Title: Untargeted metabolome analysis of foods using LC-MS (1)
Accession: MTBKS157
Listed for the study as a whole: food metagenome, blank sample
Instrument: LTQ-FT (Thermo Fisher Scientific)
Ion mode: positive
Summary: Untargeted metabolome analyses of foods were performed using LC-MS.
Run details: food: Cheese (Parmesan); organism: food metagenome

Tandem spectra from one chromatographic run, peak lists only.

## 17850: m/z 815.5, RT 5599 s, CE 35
strong (>30%): 551.5 729.5 730.6
medium (5-30%): 375.4 419.3 435.3 463.3 464.3 479.3 507.5 523.5 552.4 567.4 568.6 689.5 690.6 743.6 797.4 815.6
weak (<5%): 331.3 347.2 480.4

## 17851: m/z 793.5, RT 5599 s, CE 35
strong (>30%): 247.1 291.0 353.2 367.2 443.6 705.3 749.2
medium (5-30%): 278.8 309.0 334.8 335.4 343.0 387.1 475.3 485.4 551.7 557.3 661.5 667.4 680.6 732.7 774.9

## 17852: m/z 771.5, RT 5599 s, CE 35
strong (>30%): 685.4 686.6 771.7
medium (5-30%): 243.3 331.2 375.4 404.7 419.5 435.3 507.4 508.5 524.5 551.5 552.3 646.5 671.6 687.6
weak (<5%): 391.4 523.2 525.2 645.5 699.7

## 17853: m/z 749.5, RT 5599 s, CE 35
strong (>30%): 247.4 266.2 291.3 292.1 335.2 336.2 397.1 441.3 593.4 623.2 624.2 637.4 661.6 662.4 704.8 705.6 706.4 714.3 732.2
medium (5-30%): 298.0 485.1 659.7

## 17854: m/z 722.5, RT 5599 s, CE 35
strong (>30%): 705.3 706.3
medium (5-30%): 291.3
weak (<5%): 247.3 264.8 279.1 299.1 309.1 317.3 335.2 336.2 353.3 354.4 356.3 385.4 397.1 573.5 579.3 580.2 617.4 661.4 662.4

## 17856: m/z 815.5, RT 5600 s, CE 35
strong (>30%): 729.5 730.6
medium (5-30%): 331.4 375.4 463.4 479.4 523.5 551.5 567.5 595.5 689.5 743.6 815.6
weak (<5%): 271.3 287.2 419.6 447.4 464.6 507.4 552.5 690.5 797.0

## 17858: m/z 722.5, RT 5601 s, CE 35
strong (>30%): 705.4 706.3
weak (<5%): 236.8 247.1 271.3 291.1 292.4 305.2 309.2 310.4 335.3 343.1 353.0 361.4 397.2 441.3 442.2 511.5 617.7 661.3 662.5 687.2

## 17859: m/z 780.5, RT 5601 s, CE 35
strong (>30%): 291.5 335.1 749.2
medium (5-30%): 265.0 299.9 305.1 317.1 323.2 333.3 342.8 361.6 529.5 579.1 604.2 705.3 749.8

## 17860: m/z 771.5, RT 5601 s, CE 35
strong (>30%): 685.5 686.6 771.7
medium (5-30%): 301.3 331.2 419.3 435.4 463.4 479.3 507.4 508.4 523.3 551.4 645.6 646.6 647.6 687.6 699.6
weak (<5%): 420.1 436.4 524.6 552.6

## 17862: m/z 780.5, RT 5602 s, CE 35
strong (>30%): 749.3
medium (5-30%): 247.3 279.1 291.1 299.4 447.4 467.4 573.4 623.2 719.5 762.6
weak (<5%): 289.2 305.4 309.0 334.6 367.5 380.4 431.2 469.4 528.7 588.4 643.1

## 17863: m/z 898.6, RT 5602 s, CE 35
strong (>30%): 881.5
medium (5-30%): 291.3 335.1 353.3 385.3 397.1 418.9 450.1 594.5 731.2 853.7 880.5
weak (<5%): 309.1 383.2 485.5 519.5 528.8

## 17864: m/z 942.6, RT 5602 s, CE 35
strong (>30%): 925.5
medium (5-30%): 305.3 441.3 731.2 749.2 793.5 799.4 844.6 881.6 906.0
weak (<5%): 317.2 324.3 403.2 459.4 469.4 553.4 557.4 705.5 781.4 839.0 915.0 924.9
